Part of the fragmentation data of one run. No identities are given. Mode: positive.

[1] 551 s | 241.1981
75.027	30.1
81.071	4.0
93.037	100.0
115.058	5.6
116.053	19.9
200.202	4.7
241.198	27.2

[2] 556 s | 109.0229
67.055	100.0
68.050	90.3
72.938	61.0
81.070	65.9
87.005	80.5
90.119	44.9

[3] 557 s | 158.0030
53.014	2.4
55.935	3.5
78.998	18.7
95.049	2.8
95.086	3.0
97.008	64.5
102.091	2.7
106.992	50.0
120.024	8.4
125.003	100.0
130.008	17.6
135.927	2.7
141.018	3.8
148.019	18.0

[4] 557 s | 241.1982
62.990	2.1
67.055	2.6
69.070	2.9
75.027	32.8
81.071	3.0
93.037	100.0
112.154	2.5
115.058	5.9
116.053	21.0
200.201	5.2
213.169	3.1
241.198	26.0

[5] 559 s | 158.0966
55.935	3.9
68.897	2.3
78.998	6.1
97.008	33.6
106.992	21.0
112.112	1.4
117.960	2.0
120.024	5.2
125.003	56.9
130.008	10.0
141.018	6.0
148.019	9.6
158.097	100.0

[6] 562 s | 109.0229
67.055	100.0
68.050	60.4
81.071	40.4
87.005	49.0

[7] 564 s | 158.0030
55.935	5.4
76.879	3.0
78.998	16.5
90.948	2.7
95.086	4.3
97.008	77.0
106.992	49.0
120.024	8.2
125.003	100.0
129.002	2.4
130.008	14.5
141.019	7.9
148.018	18.1
158.003	4.1

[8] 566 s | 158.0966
55.935	3.8
68.897	2.0
72.045	1.6
78.998	6.0
97.008	32.8
102.013	1.3
106.992	23.2
117.960	1.6
120.024	5.1
125.003	51.6
130.008	5.4
141.018	5.8
148.019	9.5
158.097	100.0

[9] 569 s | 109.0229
67.055	88.1
68.050	100.0
70.078	35.2
72.938	53.1
79.095	37.5
81.070	39.9
87.005	56.8
90.948	39.0

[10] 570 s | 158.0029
53.039	3.3
55.935	5.5
76.934	2.6
78.998	15.9
95.086	2.8
97.008	69.4
102.092	2.6
106.992	47.5
117.960	2.8
120.024	9.6
125.003	100.0
130.008	17.6
141.018	6.6
148.018	19.3

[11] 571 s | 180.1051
56.966	38.8
57.936	3.8
60.082	27.1
96.996	29.6
111.968	4.9
113.964	4.7
116.002	6.0
116.972	17.5
120.011	7.8
134.089	3.2
139.963	3.7
139.988	8.6
180.105	100.0

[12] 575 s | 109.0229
67.055	100.0
68.050	62.0
68.884	63.0
72.938	63.8
87.005	44.0

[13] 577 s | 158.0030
55.935	3.6
57.071	2.7
78.998	12.1
97.008	72.4
106.992	42.0
120.024	8.7
125.003	100.0
130.008	14.1
141.018	5.7
148.018	18.6
158.003	3.5

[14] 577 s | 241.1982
55.055	2.2
75.027	36.8
81.001	2.0
93.037	100.0
115.058	3.5
116.053	22.8
200.201	5.3
241.198	27.0

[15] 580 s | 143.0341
69.034	3.8
120.024	11.4
141.042	2.5
143.034	100.0

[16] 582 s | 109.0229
67.055	100.0
68.050	67.5
68.882	50.3
68.885	38.5
72.938	86.7
74.887	31.9
81.070	59.3
87.005	68.8
90.948	50.0

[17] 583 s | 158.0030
55.935	3.4
58.066	2.6
78.998	12.9
95.086	3.5
97.008	76.7
106.992	44.5
120.023	10.6
125.003	100.0
130.008	14.3
141.018	5.0
148.018	20.7

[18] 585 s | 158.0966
55.935	3.9
68.896	1.8
78.994	1.3
78.998	6.8
97.008	28.8
106.992	19.5
113.024	1.5
117.960	1.2
120.024	5.5
125.003	47.1
130.008	7.9
141.019	6.5
148.019	10.9
158.097	100.0

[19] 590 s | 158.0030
52.978	2.2
53.039	2.9
55.935	3.6
73.084	2.5
78.998	14.2
95.086	3.4
97.008	70.2
106.992	51.3
120.024	9.9
125.003	100.0
130.008	15.3
141.019	5.5
148.019	18.5
158.003	2.5

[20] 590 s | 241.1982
55.055	3.3
57.071	3.4
62.991	3.3
68.883	4.1
75.027	36.8
81.001	3.3
87.062	2.5
93.037	100.0
95.086	3.4
115.058	3.1
116.053	20.9
200.202	4.2
213.167	2.8
241.198	26.4

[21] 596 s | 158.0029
53.032	2.7
55.935	5.9
74.938	2.7
78.998	14.6
95.086	2.8
97.008	72.5
106.992	50.0
112.076	4.4
120.024	12.1
125.003	100.0
130.008	17.7
141.018	10.3
148.019	16.8
158.002	4.5

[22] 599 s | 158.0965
55.935	3.3
78.998	7.8
87.108	1.6
97.008	33.4
106.992	25.0
113.024	1.6
117.960	2.8
120.024	5.2
125.003	46.0
128.952	1.4
130.008	7.9
141.018	4.5
148.019	8.6
158.097	100.0

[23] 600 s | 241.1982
62.991	2.4
68.899	2.2
75.027	36.7
93.037	100.0
115.058	5.1
116.053	18.9
143.091	2.1
200.202	4.3
241.199	26.9

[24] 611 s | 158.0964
53.040	1.4
55.935	3.3
76.934	2.1
78.998	7.1
97.008	32.3
106.992	17.5
113.023	2.1
120.024	4.8
125.003	44.1
130.008	7.6
135.970	1.4
141.018	9.6
148.019	8.0
158.096	100.0

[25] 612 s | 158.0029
55.935	5.2
58.066	3.6
76.934	3.7
78.998	14.7
95.086	2.8
97.008	63.8
102.092	3.4
106.992	46.3
120.024	14.4
125.003	100.0
130.008	15.4
141.018	9.8
148.019	19.4

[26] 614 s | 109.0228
66.012	32.5
67.055	75.7
68.050	100.0
68.886	51.7
68.889	44.0
71.930	43.7
72.938	60.5
87.005	86.8

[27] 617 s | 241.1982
57.071	2.0
62.991	2.1
75.027	37.3
81.071	4.8
83.086	2.6
93.037	100.0
115.058	4.1
116.053	21.2
153.109	2.1
200.201	4.0
222.030	2.0
241.198	26.9

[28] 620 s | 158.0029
55.935	8.8
57.070	3.1
68.065	5.9
78.998	13.0
97.008	73.9
102.092	3.0
106.992	43.3
112.076	3.2
117.960	4.2
120.024	9.4
125.003	100.0
130.008	14.0
141.018	9.4
148.018	15.7

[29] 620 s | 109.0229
67.055	49.8
68.050	85.3
68.887	73.7
70.007	33.1
72.938	100.0
81.070	44.6
86.006	31.8
87.005	57.8

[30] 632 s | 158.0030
53.039	4.4
55.935	8.4
70.066	3.8
78.998	11.5
97.008	67.7
106.992	48.4
112.113	4.9
117.960	5.3
120.024	11.9
125.003	100.0
128.951	3.4
130.008	11.3
141.018	10.0
148.018	20.9

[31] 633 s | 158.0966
55.935	2.7
58.066	2.0
76.934	1.9
78.998	5.8
97.008	30.1
106.992	16.0
113.024	1.7
117.960	1.9
120.024	4.3
125.003	38.4
130.008	4.2
141.018	7.0
148.018	7.8
158.097	100.0

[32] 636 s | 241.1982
57.071	4.2
62.990	4.6
67.055	3.2
69.071	3.1
75.027	33.9
81.001	3.5
93.037	100.0
115.058	4.8
116.053	25.1
121.102	2.6
200.201	16.6
210.110	2.5
213.168	2.4
241.199	30.9

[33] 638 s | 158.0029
55.935	5.1
69.030	4.5
78.998	18.2
82.923	2.8
97.008	62.4
102.092	3.5
106.992	43.6
112.112	3.9
117.960	4.2
120.024	12.1
125.003	100.0
130.008	14.7
141.018	10.1
148.018	20.8

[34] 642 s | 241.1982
55.055	4.1
57.071	3.4
62.990	2.5
67.055	3.2
68.899	3.9
69.071	2.1
75.027	36.3
81.001	2.5
93.037	100.0
102.092	2.5
115.058	5.6
116.053	22.8
200.201	15.6
241.198	31.2

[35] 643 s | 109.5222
57.597	51.3
58.826	57.4
63.175	49.1
67.197	43.6
69.122	100.0
72.720	58.8
72.938	52.7
87.005	59.4
95.760	53.9

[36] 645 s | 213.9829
53.039	25.0
57.071	9.8
90.904	49.6
95.050	11.9
108.914	4.7
125.965	7.9
131.930	44.7
141.001	23.0
149.941	100.0
155.975	4.4
158.027	12.2
167.951	8.1
172.957	35.4
178.991	6.7

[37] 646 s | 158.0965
55.935	3.2
58.066	1.5
76.934	1.6
78.998	4.4
97.008	28.5
106.993	15.6
112.112	1.4
117.960	3.3
120.024	4.4
125.003	40.6
130.008	7.0
141.018	7.8
148.019	8.5
158.097	100.0

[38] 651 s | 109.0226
67.055	86.3
68.050	76.5
68.079	100.0
68.082	53.7
72.938	95.5
81.071	57.4
82.916	38.1
106.043	37.8

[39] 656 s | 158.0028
53.040	4.8
55.935	8.2
76.934	5.0
78.998	16.0
96.962	4.2
97.008	57.8
106.992	53.4
120.024	6.2
120.935	4.1
125.003	100.0
130.008	17.9
141.018	11.3
141.885	4.0
148.018	19.4

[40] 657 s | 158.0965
55.935	3.7
57.071	1.2
76.934	1.8
78.998	5.2
95.087	2.8
97.008	20.9
106.992	13.1
117.960	2.2
120.024	4.1
125.003	31.4
130.009	6.1
141.018	6.2
148.019	8.1
158.097	100.0

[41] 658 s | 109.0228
67.055	70.4
68.050	74.5
68.888	94.7
71.965	64.7
72.938	100.0
81.071	60.1

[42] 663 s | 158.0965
55.935	3.7
58.066	3.1
76.933	1.7
78.998	6.1
97.008	22.6
106.992	16.7
115.964	2.0
117.960	2.1
120.024	3.7
125.003	32.3
130.008	5.0
141.018	4.8
148.019	6.9
158.096	100.0

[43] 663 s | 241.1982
57.071	3.9
67.055	3.2
69.071	3.2
75.027	42.1
81.070	2.9
93.037	100.0
115.058	7.5
116.053	24.2
200.201	19.4
231.178	3.8
241.198	39.7

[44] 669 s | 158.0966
55.935	3.6
56.051	1.3
76.934	2.9
78.998	3.8
97.008	23.9
106.992	16.5
117.960	3.6
120.024	2.4
125.003	37.3
130.008	6.5
135.970	1.6
141.018	7.9
148.018	8.1
158.097	100.0

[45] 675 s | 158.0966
55.935	4.5
68.077	3.5
76.934	2.9
78.998	5.6
97.008	25.0
106.992	13.5
112.076	1.7
117.960	3.0
120.024	3.2
125.003	32.4
130.008	5.7
141.018	5.9
148.019	5.6
158.097	100.0

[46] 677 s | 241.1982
57.071	4.4
75.027	41.2
93.037	100.0
95.017	3.1
115.058	5.1
116.053	25.0
173.837	2.5
191.166	2.6
200.202	10.7
213.168	2.9
223.169	2.3
241.198	33.7

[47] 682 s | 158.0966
55.935	3.5
56.050	1.4
76.934	1.6
78.998	3.9
95.086	1.4
97.008	19.5
106.992	16.5
117.960	3.0
120.024	3.7
125.003	29.1
130.008	3.5
141.018	5.8
148.019	6.4
158.097	100.0

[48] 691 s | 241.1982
56.061	2.1
62.990	3.0
67.055	2.6
75.027	33.2
93.037	100.0
115.058	5.9
116.053	20.0
130.967	2.3
148.977	3.1
200.201	12.7
213.167	2.5
241.198	26.9

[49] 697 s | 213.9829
53.039	19.8
57.071	8.4
90.904	42.4
95.050	10.8
102.949	6.1
125.965	11.3
131.930	39.8
141.001	14.9
149.940	100.0
155.974	4.5
158.028	10.3
167.951	6.7
172.956	39.8
178.992	5.6

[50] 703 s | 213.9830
53.039	21.1
62.884	2.8
90.904	50.4
95.050	16.4
102.949	4.2
108.914	4.7
125.965	7.7
131.930	47.6
141.000	19.6
149.940	100.0
158.027	10.7
167.952	7.6
172.956	44.6

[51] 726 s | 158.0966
55.935	2.6
76.934	1.8
78.998	3.6
97.008	15.1
106.992	10.8
115.965	1.6
117.960	4.2
120.024	2.3
125.003	20.8
130.008	4.2
135.971	1.7
141.018	5.4
148.018	5.6
158.097	100.0

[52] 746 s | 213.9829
53.039	24.3
57.071	4.8
90.904	42.6
95.050	8.3
102.948	5.8
125.964	4.5
131.930	47.0
141.000	14.1
149.940	100.0
155.976	5.2
158.027	11.9
167.951	4.7
172.956	48.2
178.991	7.3

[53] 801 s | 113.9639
55.055	51.3
59.024	32.5
62.933	35.2
69.071	84.4
72.938	80.6
79.055	100.0
83.086	75.6
86.072	65.3
90.948	39.3
96.081	71.7

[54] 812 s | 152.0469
78.999	5.8
87.005	2.7
88.005	60.2
97.010	26.9
99.014	2.4
100.015	6.8
111.021	100.0
112.018	3.0
113.964	4.6
115.964	44.6
116.972	7.2
133.975	16.7
138.980	11.2
139.988	4.1

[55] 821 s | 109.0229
68.050	76.1
72.938	100.0
87.004	79.8

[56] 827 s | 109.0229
52.901	50.5
68.050	65.5
72.087	50.7
72.938	92.2
87.005	100.0

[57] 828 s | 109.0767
52.020	2.0
68.050	3.2
72.938	6.5
85.119	2.1
87.005	4.0
109.077	100.0

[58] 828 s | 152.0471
79.000	6.5
87.005	3.0
88.005	67.4
97.010	23.5
99.014	2.3
100.015	7.3
111.021	100.0
112.018	2.8
113.964	4.4
115.964	42.6
116.973	5.9
133.975	16.3
138.980	10.3
139.988	3.6

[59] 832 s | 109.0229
68.050	81.9
72.938	59.7
87.005	100.0

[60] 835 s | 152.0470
78.999	6.0
87.005	3.0
88.005	62.7
97.010	20.1
99.014	2.3
100.015	7.0
111.021	100.0
112.018	3.1
113.964	3.9
115.964	40.2
116.973	6.0
133.975	16.1
138.980	9.6
139.988	3.3

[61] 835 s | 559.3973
238.089	2.2
245.048	2.0
328.383	1.9
337.235	23.4
559.397	100.0

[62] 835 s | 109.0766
67.055	2.4
68.050	6.0
72.938	2.8
87.005	4.1
109.077	100.0

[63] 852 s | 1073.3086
73.048	27.9
91.058	100.0
114.074	32.7
167.056	15.2
225.043	16.7
268.979	11.5
285.010	27.8
286.010	7.9
299.062	21.0
300.063	6.6
355.070	9.1
359.029	14.6
371.102	9.9
445.121	7.1

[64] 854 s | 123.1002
79.055	0.6
80.058	0.7
82.053	1.3
82.066	1.4
83.061	2.0
123.100	100.0

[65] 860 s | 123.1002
68.927	0.7
82.066	1.0
83.061	1.5
117.926	0.7
119.876	0.6
123.100	100.0

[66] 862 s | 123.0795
82.053	67.6
83.061	100.0
111.953	38.4

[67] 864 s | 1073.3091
73.048	27.2
91.058	100.0
114.074	30.8
167.056	15.0
225.043	14.2
268.979	8.1
283.030	7.6
285.010	23.5
286.011	8.6
299.062	21.5
300.063	8.1
355.070	9.8
359.029	11.1
371.102	11.6

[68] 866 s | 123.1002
80.058	0.7
82.053	2.2
82.066	0.8
83.061	2.0
123.100	100.0

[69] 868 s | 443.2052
57.071	3.0
67.055	2.5
142.939	16.8
443.206	100.0

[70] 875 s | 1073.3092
73.048	33.6
91.058	100.0
114.074	26.9
149.045	6.8
167.056	14.6
225.043	16.0
268.979	8.9
283.030	6.7
285.010	20.3
286.010	6.8
299.062	16.8
355.069	8.2
359.028	9.0
371.101	9.3

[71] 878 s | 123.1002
80.058	0.9
82.053	1.8
82.066	0.8
83.061	1.9
108.077	0.6
123.100	100.0

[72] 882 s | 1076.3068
73.048	26.8
91.058	100.0
92.058	7.3
93.055	9.0
114.074	30.3
167.056	14.1
225.044	9.5
283.031	6.6
285.007	11.9
287.008	7.1
299.062	10.8
301.060	6.3
371.102	6.7
373.100	6.5

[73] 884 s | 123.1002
56.017	0.6
80.058	0.7
82.053	1.3
82.066	0.8
83.061	2.7
108.069	0.6
123.100	100.0

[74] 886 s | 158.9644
58.066	3.7
72.045	15.5
72.082	6.1
76.934	4.7
78.928	2.6
90.977	100.0
114.055	3.9
117.960	2.7

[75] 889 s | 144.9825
62.930	69.5
103.956	13.5
121.967	100.0
144.983	30.0

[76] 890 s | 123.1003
80.059	0.5
82.053	24.5
83.061	3.1
108.077	0.6
123.100	100.0

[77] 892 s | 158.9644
58.066	5.2
72.045	13.4
72.082	3.4
90.977	100.0
117.960	4.0
131.082	2.4

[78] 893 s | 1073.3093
73.048	31.6
91.058	100.0
114.074	27.1
167.056	14.5
225.043	16.2
268.979	9.0
283.031	7.7
285.010	20.6
286.011	7.2
299.062	17.1
355.070	8.8
359.029	9.5
371.101	12.3
445.121	6.9

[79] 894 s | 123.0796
82.053	100.0
83.061	15.1

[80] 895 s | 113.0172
54.035	14.9
58.066	35.5
81.946	8.6
83.061	100.0
84.090	18.7

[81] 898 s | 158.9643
58.066	2.2
68.886	2.4
68.889	2.4
72.045	12.1
72.082	3.0
90.977	100.0

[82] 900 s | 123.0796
69.088	26.3
82.053	100.0
82.066	26.9
83.061	61.9

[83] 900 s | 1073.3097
73.048	27.9
91.058	100.0
114.074	30.5
167.056	13.5
225.043	15.0
268.979	8.8
283.031	8.0
285.010	19.8
286.011	6.9
299.062	17.4
300.064	5.9
355.070	9.7
359.029	10.8
371.102	10.6

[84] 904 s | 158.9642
58.066	2.9
69.037	3.2
72.045	11.7
72.081	2.6
90.977	100.0
102.092	2.3
136.001	2.1

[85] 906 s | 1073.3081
73.048	28.4
91.058	100.0
114.074	29.7
167.056	14.5
225.043	17.0
268.978	6.7
285.010	20.9
299.062	19.3
355.071	12.0
359.029	10.8
371.102	16.3
372.101	6.8
445.120	7.6
446.121	7.7

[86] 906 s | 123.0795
82.053	100.0
82.066	14.7
83.061	29.9

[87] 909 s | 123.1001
80.059	0.6
82.053	2.8
82.066	0.5
83.061	1.9
123.100	100.0

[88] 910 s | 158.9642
58.066	2.4
72.045	8.6
72.082	3.0
90.977	100.0

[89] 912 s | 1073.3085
73.048	32.2
91.058	100.0
114.074	32.0
149.045	6.4
167.056	14.4
225.043	14.5
268.978	8.8
285.010	21.0
299.062	19.0
300.063	5.9
355.070	9.2
359.028	11.5
371.101	10.1
445.122	6.7

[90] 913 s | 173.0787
65.960	6.2
90.977	23.4
91.091	6.7
100.112	8.6
118.066	6.7
127.837	7.1
132.081	23.9
145.098	9.4
158.097	7.4
173.079	100.0

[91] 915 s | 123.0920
82.053	16.3
82.066	3.5
83.061	5.3
120.076	2.1
123.092	100.0

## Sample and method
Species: Mus musculus domesticus
Instrument: Q Exactive
This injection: material: serum
Project: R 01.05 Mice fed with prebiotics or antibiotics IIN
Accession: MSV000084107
